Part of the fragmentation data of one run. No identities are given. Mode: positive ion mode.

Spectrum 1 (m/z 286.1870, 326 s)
81.0689:30
83.0851:23
85.0990:24
95.0812:36
162.1047:39
183.1731:18
222.9164:19
223.1322:14
228.0831:18
239.1320:15
243.2343:29
251.0776:20
259.2104:18
267.0846:23
270.1701:100
271.1741:35
277.3198:8
280.1910:17
284.1021:4
284.2244:22

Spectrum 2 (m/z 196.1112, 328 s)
113.9855:44
120.9503:52
131.9965:53
167.0355:58
168.0182:63
174.9893:40
176.9834:100
177.9819:59
178.9779:57
184.9618:62
191.0375:55
192.9835:26

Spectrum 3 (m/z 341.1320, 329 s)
101.0609:7
106.0534:6
154.9321:8
156.1037:5
168.0519:5
190.9477:12
208.9653:13
222.1506:4
226.1427:7
226.9758:4
237.8806:7
251.0751:4
268.2647:100
269.2678:29
278.8674:5
282.2721:4
302.8871:6
303.1388:7
305.0778:6
308.2269:4
320.8939:5
323.1176:5
325.1227:6
325.1641:5
329.8601:10
339.2353:6
339.2799:4
341.1315:21

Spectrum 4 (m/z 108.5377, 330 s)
81.5200:10
89.5061:27
90.5239:98
96.0109:21
97.5164:40
98.5131:76
99.5326:100
100.0326:31
108.5346:29

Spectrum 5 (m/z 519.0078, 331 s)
101.0582:11
183.9469:9
213.8888:16
227.9280:11
268.9916:9
270.2336:10
283.1849:9
351.0475:12
359.2057:10
362.9252:9
388.0841:14
389.1537:12
391.8084:16
404.9983:9
413.9265:10
428.8759:12
441.3160:11
460.4985:10
483.3100:15
496.1131:14
497.5075:11
498.4855:18
499.0938:11
507.4963:100
509.9930:11
517.2488:11
517.3064:20
517.4082:9

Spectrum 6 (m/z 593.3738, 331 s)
101.0605:33
135.1007:32
203.1235:25
227.0537:31
247.1122:26
253.0471:26
353.8613:36
355.3008:30
357.1656:32
389.8578:33
403.2206:29
403.7807:38
433.2403:25
458.2099:26
478.8203:25
483.7643:30
492.2739:50
500.8067:41
525.1705:27
544.7704:25
549.3618:31
569.3340:28
580.8519:25
581.3382:28
590.8845:33
590.9017:43
591.3588:100
591.8531:29

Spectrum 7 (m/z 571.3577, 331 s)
117.0910:19
161.1093:6
177.1086:7
191.1351:6
199.0980:10
211.1275:8
216.1331:9
220.1708:6
231.1482:8
235.1377:7
244.9097:11
343.3171:8
354.3308:7
398.3156:9
407.2017:10
431.4774:9
450.3116:6
458.8488:12
466.8175:8
482.7902:9
548.6601:7
551.0646:9
567.8425:7
568.3531:17
568.8482:7
569.3430:17
569.8422:8
571.3607:100

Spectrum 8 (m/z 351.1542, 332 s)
111.1199:15
213.8742:16
235.8961:14
245.9040:12
261.2212:12
269.1793:27
270.1742:13
272.8874:15
277.0998:12
281.8862:17
287.1997:28
288.1896:10
290.8983:9
296.8696:13
297.2403:10
301.1692:13
306.9349:14
307.1028:13
309.2082:15
311.1397:14
315.1382:41
320.8979:11
331.1826:13
331.8671:13
333.1426:30
333.3653:14
334.1591:14
349.1804:100

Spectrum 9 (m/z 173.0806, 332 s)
97.9902:7
130.0382:25
134.9799:30
148.0486:22
152.9550:18
154.9509:31
164.0909:27
164.9610:26
173.0806:100

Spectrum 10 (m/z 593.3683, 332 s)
117.0924:12
250.8595:11
273.0752:13
276.8533:14
301.1536:11
321.0122:12
339.8362:14
342.2031:15
349.8933:19
359.8835:18
363.8414:11
369.8968:14
370.3750:16
373.2227:14
379.8790:14
380.4127:13
414.1998:12
422.8175:11
452.3183:14
479.3396:12
480.2809:11
494.8061:12
503.2596:13
528.7806:19
590.6718:12
590.8540:25
591.3771:23
593.3624:100

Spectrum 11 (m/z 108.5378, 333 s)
97.0284:100
98.0144:7
107.0228:25

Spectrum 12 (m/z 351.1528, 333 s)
116.0028:7
135.1239:5
177.1613:6
251.1707:6
269.1765:21
272.8445:5
277.0996:9
284.8648:6
285.1695:16
287.1946:9
288.1907:8
291.1876:7
293.2013:6
295.2412:7
305.1967:6
308.9040:6
311.8776:7
315.0451:6
327.8822:10
333.1374:28
333.2027:7
334.1369:6
335.3289:9
340.9022:7
342.4004:8
349.1873:29
349.2571:6
351.1522:100

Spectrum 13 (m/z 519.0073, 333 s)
103.0740:25
176.0298:23
203.0988:19
224.1013:16
244.9403:22
261.1090:22
276.8924:21
305.8385:19
308.1905:16
325.8718:22
330.6819:21
339.9749:17
350.8539:24
379.3793:21
433.9426:27
447.8395:19
454.9378:16
458.1745:19
460.8478:17
484.8376:27
493.1286:17
498.4930:32
501.1793:17
503.8205:19
506.5053:18
507.5050:100
509.9967:26
516.8074:19

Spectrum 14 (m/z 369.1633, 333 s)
176.9760:12
208.0514:20
211.9586:29
233.0751:12
257.1534:10
264.0852:16
266.0944:14
267.0246:17
267.1666:12
267.2002:16
269.1778:13
287.1893:21
288.1934:14
294.2742:43
302.9254:12
311.1783:12
314.8523:12
315.1277:19
316.1619:13
322.1242:11
327.8854:16
332.8871:12
333.1313:35
337.4034:21
351.1507:100
352.1517:28
367.2648:31
367.3720:19

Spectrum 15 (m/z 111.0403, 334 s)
78.0001:13
79.0166:16
79.8732:3
86.0639:23
87.0045:30
88.0240:100
88.0447:14
97.0300:36
99.0143:34
100.0327:15
102.0394:15
109.0379:17

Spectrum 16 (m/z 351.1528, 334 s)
107.0896:5
140.0375:6
169.0506:4
171.1335:5
232.9357:6
251.1644:7
253.1539:5
262.9206:4
267.1634:6
269.1783:4
269.2255:4
287.1898:13
302.8837:5
305.1980:9
312.1308:4
315.1383:17
323.8909:5
325.1624:6
330.8847:4
332.8852:5
333.1389:29
334.1508:4
335.1342:4
340.3974:5
340.8976:4
344.6687:5
349.1852:14
351.1522:100

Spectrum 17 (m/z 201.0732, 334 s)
83.0805:9
154.1224:10
158.1044:7
176.9787:22
195.1211:5
201.0734:100

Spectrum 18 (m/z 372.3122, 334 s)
85.0295:7
111.1192:8
212.7490:2
261.1037:4
268.1501:10
268.2601:9
275.9153:9
290.9028:4
295.7213:8
309.1714:5
312.2827:8
313.2299:2
315.1270:13
333.1953:5
337.1642:6
337.9204:7
343.2477:6
351.0088:10
351.1474:19
351.3156:6
351.7139:2
352.1260:7
352.1511:10
354.1504:6
355.1392:7
369.1802:6
370.1619:5
372.3114:100

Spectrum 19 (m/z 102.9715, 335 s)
84.9611:100
88.0221:54
89.0249:28
100.0308:26
102.9717:51

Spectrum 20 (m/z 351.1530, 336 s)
97.1068:5
140.0376:17
143.1082:8
164.1477:9
233.8988:6
241.1480:8
241.2362:7
249.1514:8
251.1713:12
270.1841:5
287.1864:16
298.2107:6
299.1441:7
305.1997:15
315.1281:13
322.8910:7
322.9760:6
329.8896:11
330.9026:5
331.1628:6
333.0824:5
333.1393:28
333.8966:5
334.1372:15
335.1370:6
337.1866:5
349.1820:20
351.1485:100

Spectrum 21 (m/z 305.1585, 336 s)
119.0567:9
157.0915:9
195.9404:8
207.0113:8
232.8983:6
250.9707:6
253.9105:7
260.9174:7
264.9018:6
269.9246:6
285.1171:4
285.2747:8
288.9242:6
291.9324:7
302.1057:1
303.1318:4
303.3159:7
305.1570:100

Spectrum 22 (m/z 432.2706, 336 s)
87.0456:6
89.0621:12
132.1078:8
133.0849:34
178.1176:7
278.2218:8
298.2720:13
315.1311:10
321.1488:8
332.1864:9
332.9004:10
349.1511:9
349.1877:8
384.8519:8
392.1786:6
393.2097:9
394.8634:14
398.8804:9
401.8567:10
410.7513:10
414.8292:6
416.1494:10
425.0521:8
428.1791:13
429.7549:28
430.2705:9
430.7661:13
432.2691:100

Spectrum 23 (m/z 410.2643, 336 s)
110.1050:15
133.0852:58
178.1554:16
200.1725:14
206.0912:13
235.0708:14
239.1486:13
269.1855:13
296.8779:13
308.2955:100
310.9175:18
327.2117:14
333.2581:13
345.8977:21
352.1474:22
360.2443:17
369.2472:14
370.8779:33
372.2265:15
372.9920:14
385.8508:15
388.7379:15
391.0421:14
393.2089:12
401.8615:14
406.9072:13
407.7496:42
408.2560:14

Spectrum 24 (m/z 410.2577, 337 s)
116.0892:25
149.1338:30
177.1188:17
199.1875:24
261.8407:27
284.6855:27
290.8918:25
294.8575:21
307.8459:32
308.2530:22
308.2897:100
309.1305:18
309.2975:40
337.2673:18
346.8291:20
365.2768:21
368.8831:17
379.0143:21
382.8881:32
388.1275:20
388.2572:21
390.8452:24
394.2725:18
397.0145:21
406.9081:27
407.7502:43
408.2515:32
410.2569:46

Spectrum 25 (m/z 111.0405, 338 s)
74.9760:5
79.0165:25
88.0262:100
91.9034:7
106.0149:6

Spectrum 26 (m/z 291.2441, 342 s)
107.0846:5
109.1016:6
119.0884:6
121.1002:10
133.1037:8
135.1144:7
141.0912:7
149.1252:3
150.1230:7
155.1156:8
175.1434:4
202.9547:4
206.8781:10
222.9408:5
231.2105:20
232.9266:9
233.8748:7
237.1078:12
248.2409:7
248.9476:5
249.1448:3
250.9405:6
266.1865:9
274.2124:11
276.0232:10
279.2822:11
289.1371:8
291.2414:100

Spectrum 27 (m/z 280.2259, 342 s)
81.0602:41
167.0337:44
178.0409:65
184.0779:21
184.9427:67
186.9078:77
194.9553:34
196.9136:22
203.9137:56
211.9622:76
212.9209:65
216.1092:10
230.9395:35
233.8949:100
240.0940:61
241.9467:46
242.9100:65
249.9441:40
251.0908:29
251.9149:57
262.9173:55
265.9042:26

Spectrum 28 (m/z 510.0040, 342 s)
111.0810:16
141.1274:17
175.9855:14
203.1410:15
247.1113:13
251.1372:13
253.1382:16
271.0314:16
299.9272:15
324.3682:16
327.0673:16
349.9653:13
366.8645:14
369.8677:18
378.8778:13
413.9330:14
434.8192:15
436.8985:14
444.2423:19
444.6623:16
479.9311:19
480.4945:15
482.5681:15
498.4833:23
498.8625:16
498.9895:16
507.5003:100
507.9923:22

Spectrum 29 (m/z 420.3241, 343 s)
133.0845:37
156.0767:21
237.0754:18
241.0699:26
255.8744:25
268.8730:19
285.3564:40
287.9939:19
293.1779:23
303.1318:15
308.9075:15
320.2953:100
329.8774:24
332.8417:26
337.2110:23
349.8867:18
352.1506:20
368.8694:29
369.8809:28
386.8941:21
399.1289:24
401.2550:28
403.2946:16
408.4898:29
409.8745:46
418.2626:32
418.3792:15
420.3197:61

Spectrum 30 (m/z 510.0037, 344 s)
156.0788:19
161.1151:23
163.1094:27
239.0825:27
268.8742:31
289.2197:21
307.8664:28
310.2005:23
313.1444:22
317.3772:28
342.2349:25
380.9671:21
404.9846:25
430.3433:25
444.8263:28
451.4857:27
451.5088:31
464.3277:23
479.2622:19
490.7882:23
492.4342:30
495.1407:27
498.4935:49
498.9913:19
500.7206:20
507.5012:100
507.9315:21
507.9854:23

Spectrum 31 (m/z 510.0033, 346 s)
113.0799:26
127.0759:18
167.0695:16
184.9788:18
213.1796:27
237.9497:21
248.9561:18
267.1538:21
299.9344:21
303.1140:16
314.8637:24
391.2366:34
417.7891:18
420.2019:19
422.8352:18
431.9940:16
449.1323:21
451.4962:18
460.6649:25
462.8027:18
463.8150:18
475.9350:17
486.2955:17
498.5092:54
498.9923:32
507.4944:100
507.9895:23
510.0001:26

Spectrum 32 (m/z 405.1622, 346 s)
227.1559:8
232.9306:7
256.8914:12
264.0240:7
277.0264:7
295.0204:9
301.1634:7
314.8441:12
322.2101:8
323.7285:9
325.8904:9
332.8557:8
337.0515:7
346.6553:7
350.8680:10
351.1310:21
352.8699:10
352.8900:7
368.8867:7
369.1458:14
370.1349:10
371.8716:11
379.2108:10
386.8842:13
386.9665:7
387.8898:14
388.8904:11
405.1609:100

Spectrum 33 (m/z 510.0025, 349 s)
88.0825:20
158.0945:24
188.9877:28
213.1954:27
235.1419:30
247.9305:15
304.0715:32
360.0728:20
360.4045:14
404.4876:16
413.1555:20
413.2184:23
414.3300:29
446.8496:27
449.0318:20
449.8121:24
453.9850:19
455.0224:18
480.1353:16
484.2763:15
488.7933:13
498.4969:31
498.8332:16
506.8165:24
507.4901:100
507.9627:20
507.9996:24

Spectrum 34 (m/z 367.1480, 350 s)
98.9748:5
99.0125:6
122.1042:6
183.0384:8
189.0443:8
189.0829:7
193.0149:5
221.1187:6
221.1379:7
241.1723:7
257.1474:6
259.1666:9
261.1733:26
269.1779:8
277.1688:10
285.1882:9
287.1918:59
288.1898:7
303.8936:6
305.1990:48
306.2072:8
323.2084:10
338.9023:6
340.1956:8
349.1324:19
350.1440:6
365.1834:10
367.1448:100

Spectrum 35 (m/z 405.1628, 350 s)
205.9180:19
214.9198:13
243.1583:9
252.9848:9
259.1540:9
270.2411:9
277.0053:12
277.1277:10
279.1802:8
280.0305:10
285.8210:13
287.1945:17
303.1635:11
305.0732:9
331.1815:11
349.1388:18
351.1276:12
367.1409:19
367.2502:10
369.1421:18
370.1461:9
385.1557:22
385.2002:11
386.1718:11
387.1519:23
388.1461:10
403.2714:9
405.1603:100

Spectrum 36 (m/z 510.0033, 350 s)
236.9562:13
263.2432:17
274.8926:22
307.8978:20
314.3538:17
321.1273:15
335.1945:17
341.9400:18
377.2401:17
402.3091:13
409.0049:18
415.8217:16
437.3369:14
438.3083:36
444.2892:21
456.9220:20
460.9984:13
462.2107:19
463.1228:14
484.4922:17
490.2944:25
491.7232:20
496.3363:21
498.4978:43
498.9974:25
502.5030:18
507.4984:100
508.0018:43

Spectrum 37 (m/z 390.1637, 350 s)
127.1489:28
195.1076:49
223.1662:39
225.1611:30
241.1457:40
245.9824:26
256.8872:28
260.1597:32
262.1776:40
273.8908:30
287.1841:73
296.2792:27
316.8478:30
317.3663:29
317.8504:30
325.2200:41
334.8783:26
345.8494:33
350.8722:36
353.1580:28
355.9178:29
367.1554:92
368.8693:32
370.8787:100
382.7010:42
384.0098:31
385.1530:90
388.1547:34

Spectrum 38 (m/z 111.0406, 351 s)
79.0175:54
88.0225:100
100.0309:22

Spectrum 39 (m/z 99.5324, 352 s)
79.0193:15
87.0051:13
87.1112:5
88.0233:100
91.0248:8
97.0284:21
98.0277:10

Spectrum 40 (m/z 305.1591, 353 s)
91.0526:6
137.1588:9
212.2340:9
216.0621:5
239.0522:5
240.9059:5
249.9067:4
250.9283:1
277.7083:5
279.8826:4
285.1759:4
305.1573:100

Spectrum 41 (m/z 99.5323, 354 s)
79.0179:44
88.0242:100
88.0678:3
88.0877:5
91.0292:15
97.0301:75

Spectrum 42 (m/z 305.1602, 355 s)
239.8790:5
243.8590:4
259.1659:4
267.0496:1
267.9424:5
274.0584:4
278.9340:3
287.1289:4
287.1975:4
290.0656:4
301.1340:5
303.1392:3
305.1561:100

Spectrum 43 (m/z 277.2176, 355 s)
95.0870:81
104.1147:89
119.0836:54
147.1181:65
153.0398:43
155.0674:18
163.1137:45
171.1179:50
173.1327:38
178.1315:40
184.0746:45
195.1391:84
195.1590:55
201.0097:37
210.1245:70
212.9165:85
215.1726:62
233.0679:35
242.1973:100
257.1048:63
260.2715:12
261.2164:94
266.9588:25
269.1246:15
271.1291:35
273.1511:30

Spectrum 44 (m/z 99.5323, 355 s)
74.9757:10
78.9984:11
79.0205:33
88.0248:100
97.0068:7
97.0304:41

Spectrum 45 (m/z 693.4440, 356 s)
129.0905:1
163.1105:1
173.1187:1
227.1984:1
241.1777:1
257.1621:2
343.1773:1
369.1477:1
389.8925:1
403.3258:1
403.7632:1
419.8338:1
429.3490:1
475.6885:1
487.1574:1
494.2666:1
519.7999:1
532.3074:1
544.7693:1
556.2883:1
580.7468:1
596.1084:1
608.3445:1
640.6436:1
645.8682:1
673.5637:1
680.8041:2
693.4402:100

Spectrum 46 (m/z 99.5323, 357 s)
79.0195:65
80.9924:11
88.0230:100
91.0311:17
94.8841:2
97.0296:52
98.0273:12

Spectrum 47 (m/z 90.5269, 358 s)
79.0161:39
88.0235:100
88.5271:18
90.5231:6

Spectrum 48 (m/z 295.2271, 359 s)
175.0294:11
182.0113:10
187.1018:12
212.9171:11
213.9229:7
223.1186:9
249.9439:9
254.8759:10
267.9129:10
273.1408:11
276.9017:11
277.2148:14
278.9367:12
293.2037:14
295.2228:100

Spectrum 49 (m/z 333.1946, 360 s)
133.1046:17
175.9382:22
176.0675:17
189.0781:37
198.0868:25
198.1037:20
205.9183:19
211.0920:21
222.9035:17
227.2018:35
233.1025:27
234.8389:11
242.1051:36
244.0577:10
249.8775:10
263.0892:13
263.8773:17
289.0859:10
302.0360:10
303.1622:11
307.1067:33
311.1768:15
313.8730:16
316.9128:10
317.0486:10
323.2123:18
331.2067:26
333.1969:100

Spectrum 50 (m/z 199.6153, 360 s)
79.0555:25
107.0828:21
109.1004:58
112.1187:27
121.1007:32
123.1225:12
141.1303:28
149.0132:100
149.1319:20
159.9619:23
167.0210:60
169.0251:27
174.0620:18
179.1121:3
188.1055:70
188.2230:31

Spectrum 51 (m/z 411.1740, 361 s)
112.0955:3
176.1366:3
223.1389:4
241.1442:13
243.1602:16
261.1788:10
269.1843:5
279.1992:4
287.1900:24
294.3628:4
305.1966:14
310.3086:29
313.2043:13
314.2304:4
331.2137:46
332.2184:11
333.2251:4
340.8861:4
349.2271:10
350.2194:4
351.2409:4
360.9786:3
375.9484:3
386.8774:3
393.1639:21
401.1164:3
409.0497:4
411.1731:100

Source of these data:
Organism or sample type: Homo sapiens
MS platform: maXis
Material: facial skin swab
Clinical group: healthy
Extract: ethanol-water 1:1
Method: C18 reverse phase, ESI positive, maXis
Title: Shiseido skin samples
Accession: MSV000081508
